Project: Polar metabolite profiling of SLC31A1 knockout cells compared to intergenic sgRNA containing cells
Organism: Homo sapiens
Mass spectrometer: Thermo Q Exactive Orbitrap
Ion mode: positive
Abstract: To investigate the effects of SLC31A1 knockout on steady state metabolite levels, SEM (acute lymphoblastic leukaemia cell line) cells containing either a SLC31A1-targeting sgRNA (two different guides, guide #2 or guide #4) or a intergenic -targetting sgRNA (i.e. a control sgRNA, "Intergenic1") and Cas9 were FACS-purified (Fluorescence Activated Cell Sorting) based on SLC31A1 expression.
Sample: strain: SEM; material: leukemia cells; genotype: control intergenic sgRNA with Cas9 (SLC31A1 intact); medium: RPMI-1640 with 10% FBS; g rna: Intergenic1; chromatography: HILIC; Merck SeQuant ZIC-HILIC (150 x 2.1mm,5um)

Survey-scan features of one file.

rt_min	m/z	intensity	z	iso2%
5.29	243.061	3.3e5	-	-
5.31	184.108	3.2e5	-	-
5.33	123.055	7.6e5	-	-
5.33	198.087	6.6e5	-	-
5.33	212.103	6.3e5	-	-
5.33	403.005	5.8e5	-	-
5.33	309.126	4.7e5	-	-
5.33	398.976	3.9e5	-	-
5.33	330.081	3.5e5	-	-
5.35	302.087	1.7e6	1	-
5.35	170.045	1.6e6	1	-
5.35	244.081	1.6e6	1	-
5.35	243.097	1.5e6	-	-
5.35	290.087	1.2e6	-	-
5.35	272.076	8.8e5	-	-
5.35	166.050	7.9e5	-	-
5.35	229.082	7.0e5	-	-
5.35	207.076	6.9e5	-	-
5.35	260.076	6.8e5	-	-
5.35	268.081	6.3e5	-	-
5.35	179.081	5.9e5	-	-
5.35	212.055	5.7e5	-	-
5.35	200.092	4.8e5	-	-
5.35	315.118	4.8e5	-	-
5.35	314.087	4.5e5	-	-
5.35	313.103	4.2e5	-	-
5.35	297.108	4.0e5	-	-
5.35	238.070	3.8e5	-	-
5.35	320.097	3.6e5	-	-
5.35	303.071	3.6e5	-	-
5.35	325.103	2.9e5	-	-
5.35	208.060	2.9e5	-	-
5.35	277.065	2.9e5	-	-
5.35	135.055	2.9e5	-	-
5.35	169.069	2.8e5	-	-
5.35	193.061	2.8e5	-	-
5.35	178.049	2.6e5	-	-
5.35	231.061	2.5e5	-	-
5.35	288.071	2.5e5	-	-
5.35	335.006	2.4e5	-	-
5.35	148.060	2.2e5	-	-
5.35	237.123	2.2e5	-	-
5.37	241.082	2.2e6	1	-
5.37	180.065	1.9e6	1	-
5.37	153.066	1.5e6	-	-
5.37	172.097	1.5e6	-	-
5.37	198.076	1.3e6	1	-
5.37	202.071	1.2e6	-	-
5.37	190.071	1.2e6	-	-
5.37	199.071	1.0e6	-	-
5.37	273.060	9.9e5	-	-
5.37	240.086	9.6e5	-	-
5.37	256.082	8.0e5	-	-
5.37	345.087	7.2e5	-	-
5.37	123.080	6.3e5	-	-
5.37	195.076	5.2e5	-	-
5.37	226.132	4.9e5	-	-
5.37	152.034	3.6e5	-	-
5.37	205.071	3.5e5	-	-
5.37	257.076	3.3e5	-	-
5.37	218.066	3.2e5	-	-
5.37	223.071	3.1e5	-	-
5.37	177.066	3.1e5	-	-
5.37	356.097	3.0e5	-	-
5.37	210.076	3.0e5	-	-
5.37	350.108	3.0e5	-	-
5.37	358.141	2.8e5	-	-
5.37	326.087	2.5e5	-	-
5.37	215.066	2.5e5	-	-
5.37	151.086	2.4e5	-	-
5.37	305.086	2.3e5	-	-
5.37	181.049	2.3e5	-	-
5.37	296.076	2.3e5	-	-
5.37	199.060	2.3e5	-	-
5.39	276.144	1.8e6	-	-
5.39	108.068	6.8e5	-	-
5.39	217.071	5.6e5	-	-
5.39	209.092	5.4e5	-	-
5.39	298.092	5.1e5	-	-
5.39	170.081	5.0e5	-	-
5.39	199.108	5.0e5	-	-
5.39	344.097	4.2e5	-	-
5.39	109.076	3.9e5	-	-
5.39	142.063	3.8e5	-	-
5.39	331.113	3.7e5	-	-
5.39	222.076	2.5e5	-	-
5.39	111.058	2.5e5	-	-
5.39	194.045	2.4e5	-	-
5.39	287.076	2.3e5	-	-
5.39	323.087	2.2e5	-	-
5.41	173.086	2.2e6	-	-
5.41	329.114	1.5e6	-	-
5.41	160.060	1.4e6	1	-
5.41	173.102	1.1e6	-	-
5.41	173.030	1.0e6	-	-
5.41	251.069	7.7e5	-	-
5.41	173.079	5.5e5	-	-
5.41	328.118	4.9e5	-	-
5.41	364.989	4.5e5	-	-
5.41	211.071	4.2e5	-	-
